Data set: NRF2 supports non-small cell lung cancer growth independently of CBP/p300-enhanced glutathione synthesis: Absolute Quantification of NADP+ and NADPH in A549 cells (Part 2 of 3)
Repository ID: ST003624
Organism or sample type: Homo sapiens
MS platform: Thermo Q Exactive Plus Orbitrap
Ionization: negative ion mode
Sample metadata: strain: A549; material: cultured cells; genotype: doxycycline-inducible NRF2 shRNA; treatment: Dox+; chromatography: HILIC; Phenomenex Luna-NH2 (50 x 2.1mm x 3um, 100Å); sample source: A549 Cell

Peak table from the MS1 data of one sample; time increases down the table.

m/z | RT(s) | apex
272.915 | 203 | 7.3e4
335.879 | 204 | 1.1e5
298.963 | 204 | 9.8e4
256.950 | 204 | 8.6e4
604.071 | 204 | 1.2e5
114.933 | 205 | 2.3e5
79.958 | 205 | 1.5e5
588.075 | 205 | 1.1e5
266.968 | 205 | 8.4e4
336.888 | 205 | 6.0e5
198.918 | 205 | 6.0e5
298.932 | 205 | 4.3e5
432.857 | 205 | 2.3e5
510.860 | 205 | 1.9e5
255.962 | 205 | 1.9e5
276.895 | 205 | 1.4e5
176.929 | 205 | 7.1e4
412.884 | 205 | 6.9e5
236.948 | 205 | 6.1e5
175.947 | 205 | 5.4e5
296.886 | 205 | 4.5e5
414.846 | 205 | 3.5e5
512.823 | 205 | 2.2e5
630.819 | 205 | 1.8e5
79.964 | 205 | 1.6e5
195.950 | 205 | 1.3e5
180.977 | 205 | 9.7e4
514.780 | 205 | 9.1e4
294.906 | 205 | 8.8e4
270.065 | 205 | 8.5e4
376.835 | 205 | 6.7e4
274.904 | 206 | 1.8e6
312.860 | 206 | 7.5e5
318.877 | 206 | 3.0e5
434.866 | 206 | 3.0e5
532.842 | 206 | 2.5e5
238.900 | 206 | 2.2e5
232.902 | 206 | 1.4e5
316.869 | 206 | 1.4e5
218.933 | 206 | 9.3e4
294.849 | 206 | 9.1e4
652.801 | 206 | 8.9e4
534.781 | 206 | 7.2e4
744.761 | 206 | 1.1e5
646.784 | 206 | 9.8e4
258.927 | 206 | 7.5e4
395.846 | 206 | 7.4e4
98.974 | 206 | 9.9e5
112.988 | 206 | 9.2e4
140.977 | 206 | 8.4e4
390.901 | 207 | 8.2e5
330.871 | 207 | 8.1e5
294.928 | 207 | 3.2e5
98.956 | 207 | 2.1e5
300.866 | 207 | 9.4e4
472.825 | 207 | 8.7e4
488.878 | 207 | 8.2e4
376.845 | 207 | 7.5e4
396.843 | 207 | 6.5e4
80.963 | 207 | 1.0e6
196.951 | 207 | 7.0e5
428.848 | 207 | 4.3e5
526.825 | 207 | 2.1e5
374.918 | 207 | 2.1e5
238.982 | 207 | 1.2e5
624.802 | 207 | 1.2e5
728.796 | 207 | 7.1e4
260.888 | 207 | 6.6e4
158.926 | 207 | 7.8e5
450.830 | 207 | 3.8e5
256.894 | 207 | 2.1e5
548.807 | 207 | 1.7e5
246.960 | 207 | 9.2e4
316.831 | 207 | 7.0e4
356.862 | 207 | 6.4e4
222.933 | 207 | 6.2e4
178.885 | 208 | 1.4e6
164.957 | 208 | 7.1e5
426.013 | 208 | 6.9e5
278.899 | 208 | 9.4e4
258.952 | 208 | 8.5e4
197.895 | 208 | 3.3e5
554.823 | 208 | 9.6e4
179.885 | 208 | 1.5e5
214.883 | 208 | 8.3e4
412.873 | 208 | 6.7e4
240.943 | 208 | 3.3e5
474.813 | 208 | 2.0e5
354.839 | 208 | 1.5e5
198.893 | 208 | 1.0e5
390.883 | 208 | 7.7e4
256.963 | 208 | 6.4e4
336.962 | 209 | 2.9e5
191.020 | 209 | 1.9e5
262.925 | 209 | 1.2e5
97.975 | 209 | 1.2e5
276.941 | 210 | 1.0e6
394.846 | 210 | 6.8e5
332.891 | 210 | 3.3e5
141.012 | 210 | 2.4e5
255.913 | 210 | 2.1e5
297.869 | 210 | 2.0e5
454.813 | 210 | 1.5e5
316.877 | 210 | 1.5e5
256.910 | 210 | 1.4e5
174.955 | 210 | 1.2e5
298.866 | 210 | 1.1e5
570.789 | 210 | 1.0e5
238.907 | 210 | 9.8e4
218.892 | 210 | 8.8e4
275.872 | 210 | 8.2e4
228.921 | 210 | 7.0e4
412.948 | 210 | 6.3e4
136.933 | 210 | 6.2e4
374.847 | 210 | 9.1e5
94.981 | 210 | 8.0e5
274.873 | 210 | 5.5e5
392.857 | 210 | 4.4e5
156.937 | 210 | 4.4e5
272.924 | 210 | 3.4e5
350.901 | 210 | 2.9e5
315.880 | 210 | 2.7e5
434.814 | 210 | 2.4e5
410.868 | 210 | 2.2e5
284.948 | 210 | 1.3e5
472.811 | 210 | 1.0e5
452.824 | 210 | 9.2e4
260.893 | 210 | 7.7e4
329.031 | 210 | 7.0e4
431.068 | 210 | 6.9e4
512.791 | 210 | 6.6e4
291.083 | 210 | 6.5e4
163.025 | 210 | 6.3e4
96.961 | 210 | 8.5e5
96.974 | 210 | 3.4e5
256.862 | 210 | 1.2e5
352.851 | 211 | 2.2e5
88.988 | 211 | 1.1e5
404.054 | 211 | 1.1e5
211.124 | 211 | 7.9e4
174.940 | 211 | 6.1e4
330.902 | 211 | 1.9e6
348.912 | 211 | 9.0e5
235.913 | 211 | 8.7e5
390.869 | 211 | 8.5e5
94.981 | 211 | 8.1e5
372.858 | 211 | 7.2e5
408.879 | 211 | 5.4e5
253.924 | 211 | 4.7e5
270.935 | 211 | 3.9e5
426.890 | 211 | 3.6e5
295.880 | 211 | 3.6e5
313.891 | 211 | 3.3e5
378.098 | 211 | 2.2e5
486.857 | 211 | 2.2e5
216.903 | 211 | 1.5e5
504.868 | 211 | 1.5e5
255.114 | 211 | 1.4e5
468.846 | 211 | 1.3e5
291.031 | 211 | 9.2e4
216.988 | 211 | 8.2e4
333.092 | 211 | 8.1e4
564.834 | 211 | 7.4e4
582.845 | 211 | 6.3e4
101.025 | 211 | 1.9e6
306.077 | 211 | 1.5e6
84.951 | 211 | 3.6e5
195.051 | 211 | 2.3e5
272.089 | 211 | 1.2e5
401.078 | 211 | 9.2e4
144.046 | 211 | 6.8e4
82.954 | 212 | 1.1e6
133.015 | 212 | 7.3e5
210.932 | 212 | 2.5e5
352.927 | 212 | 2.3e5
147.030 | 212 | 2.2e5
179.056 | 212 | 1.4e5
396.957 | 212 | 1.1e5
161.046 | 212 | 9.3e4
175.061 | 212 | 8.5e4
208.935 | 212 | 5.5e5
286.912 | 212 | 1.4e5
155.947 | 212 | 1.5e6
358.944 | 212 | 2.0e5
129.020 | 212 | 1.1e5
172.950 | 212 | 6.2e4
418.882 | 212 | 6.1e4
84.951 | 213 | 3.3e5
440.947 | 213 | 1.1e5
235.953 | 213 | 6.8e4
61.989 | 213 | 1.5e6
76.970 | 213 | 3.0e5
99.926 | 213 | 2.4e5
94.981 | 213 | 1.1e6
434.930 | 213 | 9.9e4
175.043 | 214 | 1.0e6
96.977 | 214 | 1.7e5
375.996 | 214 | 1.1e5
206.980 | 214 | 6.6e4
359.015 | 214 | 6.1e4
155.002 | 214 | 3.2e5
187.010 | 214 | 8.1e4
132.982 | 214 | 4.9e5
96.960 | 215 | 1.6e5
112.986 | 215 | 1.3e5
82.954 | 215 | 7.4e5
165.020 | 216 | 5.3e5
94.981 | 216 | 1.1e6
175.043 | 216 | 1.1e6
360.977 | 216 | 1.3e5
357.062 | 217 | 6.2e4
173.958 | 217 | 1.2e6
73.030 | 217 | 4.5e5
99.007 | 217 | 2.1e5
193.054 | 217 | 9.8e4
172.950 | 217 | 9.0e4
61.021 | 217 | 6.5e4
100.926 | 218 | 2.7e5
83.025 | 218 | 2.2e5
179.035 | 218 | 1.2e5
155.947 | 218 | 1.6e6
175.043 | 218 | 1.1e6
117.929 | 218 | 9.0e5
76.970 | 218 | 3.2e5
136.937 | 218 | 2.0e5
132.982 | 219 | 4.5e5
118.927 | 219 | 3.0e5
177.903 | 219 | 6.8e5
101.925 | 219 | 1.1e5
117.929 | 219 | 1.4e6
196.904 | 219 | 1.0e6
350.861 | 219 | 7.2e5
274.881 | 219 | 4.9e5
100.926 | 219 | 4.0e5
270.889 | 219 | 2.8e5
158.939 | 219 | 2.3e5
134.895 | 219 | 1.0e5
290.894 | 219 | 8.5e4
310.990 | 219 | 7.7e4
273.883 | 220 | 1.2e6
94.981 | 220 | 1.1e6
192.912 | 220 | 1.1e6
114.934 | 220 | 5.9e5
156.991 | 220 | 5.1e5
177.896 | 220 | 3.5e5
159.893 | 220 | 3.0e5
97.932 | 220 | 1.7e5
178.903 | 220 | 1.2e5
428.838 | 220 | 9.2e4
261.073 | 220 | 7.3e4
155.947 | 220 | 1.6e6
76.970 | 220 | 3.1e5
247.057 | 220 | 1.8e5
178.893 | 221 | 6.9e4
172.952 | 222 | 7.4e4
181.015 | 222 | 5.4e5
93.035 | 222 | 1.5e5
172.966 | 222 | 9.0e4
155.947 | 223 | 1.7e6
76.970 | 223 | 3.2e5
195.030 | 223 | 1.7e5
93.035 | 224 | 1.3e5
89.025 | 224 | 2.6e5
60.017 | 225 | 1.8e6
155.947 | 226 | 1.8e6
154.941 | 226 | 1.2e5
141.012 | 227 | 2.8e5
172.951 | 227 | 9.6e4
94.981 | 227 | 1.1e6
76.970 | 227 | 3.2e5
84.951 | 227 | 2.0e5
285.073 | 228 | 1.5e6
325.066 | 228 | 4.7e5
99.007 | 228 | 2.2e5
128.036 | 228 | 1.2e5
96.009 | 228 | 1.1e5
175.043 | 228 | 1.2e6
401.052 | 228 | 9.2e4
154.956 | 228 | 8.8e4
73.030 | 229 | 4.3e5
155.002 | 229 | 3.4e5
155.947 | 229 | 1.8e6
142.021 | 229 | 1.5e6
156.944 | 229 | 1.2e6
294.889 | 229 | 1.4e5
132.982 | 230 | 3.9e5
96.970 | 230 | 1.2e6
142.020 | 231 | 1.4e6
155.002 | 231 | 3.7e5
141.012 | 231 | 2.7e5
304.079 | 231 | 6.9e4
111.009 | 232 | 4.2e5
82.954 | 232 | 5.8e5
172.951 | 232 | 9.4e4
85.030 | 232 | 6.2e4
111.009 | 233 | 5.5e5
288.988 | 233 | 4.4e5
132.982 | 233 | 4.0e5
213.002 | 233 | 2.6e5
84.951 | 233 | 2.1e5
184.977 | 233 | 1.7e5
273.023 | 233 | 1.6e5
422.088 | 233 | 1.3e5
295.005 | 233 | 1.3e5
310.970 | 233 | 1.2e5
294.994 | 233 | 1.0e5
392.973 | 233 | 8.6e4
370.991 | 233 | 7.6e4
173.009 | 233 | 7.5e4
275.017 | 233 | 1.7e5
172.951 | 233 | 9.5e4
73.030 | 233 | 4.1e5
203.056 | 233 | 6.7e4
94.981 | 234 | 1.1e6
84.951 | 234 | 1.9e5
96.970 | 235 | 9.5e5
142.020 | 235 | 1.4e6
61.021 | 236 | 6.9e4
175.043 | 236 | 1.1e6
96.970 | 236 | 9.0e5
290.968 | 236 | 1.0e5
189.041 | 236 | 7.9e4
155.947 | 236 | 1.8e6
94.981 | 236 | 1.1e6
84.951 | 236 | 2.0e5
156.944 | 237 | 1.2e6
83.025 | 237 | 1.9e5
82.954 | 238 | 5.6e5
73.030 | 238 | 3.6e5
61.989 | 238 | 1.1e6
175.025 | 238 | 1.2e5
156.991 | 239 | 4.3e5
60.017 | 239 | 1.8e6
73.030 | 239 | 3.7e5
142.021 | 240 | 1.5e6
94.981 | 240 | 1.2e6
191.020 | 240 | 9.9e5
73.030 | 240 | 3.9e5
76.970 | 240 | 3.4e5
132.982 | 241 | 3.5e5
175.043 | 241 | 1.2e6
94.981 | 241 | 1.2e6
83.025 | 241 | 1.9e5
293.891 | 242 | 1.9e5
742.070 | 242 | 6.6e4
156.944 | 242 | 1.2e6
184.986 | 242 | 5.0e5
117.020 | 242 | 1.3e5
206.968 | 242 | 7.4e4
307.984 | 243 | 7.5e4
78.959 | 243 | 8.6e5
82.954 | 243 | 5.4e5
289.010 | 243 | 5.3e5
76.970 | 243 | 3.0e5
402.995 | 243 | 2.5e5
172.952 | 243 | 8.2e4
622.992 | 243 | 6.9e4
60.017 | 243 | 1.7e6
579.028 | 243 | 1.2e6
300.001 | 243 | 2.3e5
601.010 | 243 | 1.9e5
337.995 | 244 | 7.4e4
132.982 | 244 | 3.4e5
129.020 | 245 | 7.4e5
61.021 | 245 | 6.3e4
96.970 | 246 | 6.6e5
111.009 | 246 | 1.9e5
78.959 | 246 | 7.9e5
85.030 | 246 | 6.2e5
168.991 | 246 | 3.6e5
76.970 | 246 | 3.3e5
99.007 | 246 | 2.2e5
83.025 | 246 | 1.7e5
337.898 | 246 | 6.4e4
129.020 | 246 | 1.0e6
132.982 | 246 | 3.4e5
61.018 | 247 | 1.8e6
82.954 | 247 | 4.7e5
94.981 | 248 | 1.1e6
83.025 | 248 | 1.9e5
76.970 | 249 | 3.2e5
84.951 | 249 | 1.7e5
142.021 | 249 | 1.4e6
61.021 | 249 | 6.6e4
156.944 | 250 | 1.2e6
175.043 | 250 | 1.1e6
141.012 | 251 | 2.5e5
78.959 | 251 | 5.8e5
60.017 | 252 | 1.7e6
82.954 | 252 | 4.4e5
61.989 | 253 | 1.0e6
96.970 | 253 | 5.3e5
172.952 | 253 | 1.1e5
94.981 | 253 | 1.1e6
174.955 | 253 | 9.1e5
82.954 | 253 | 4.7e5
132.982 | 253 | 3.4e5
76.970 | 253 | 3.2e5
370.869 | 253 | 2.7e5
142.021 | 254 | 1.5e6
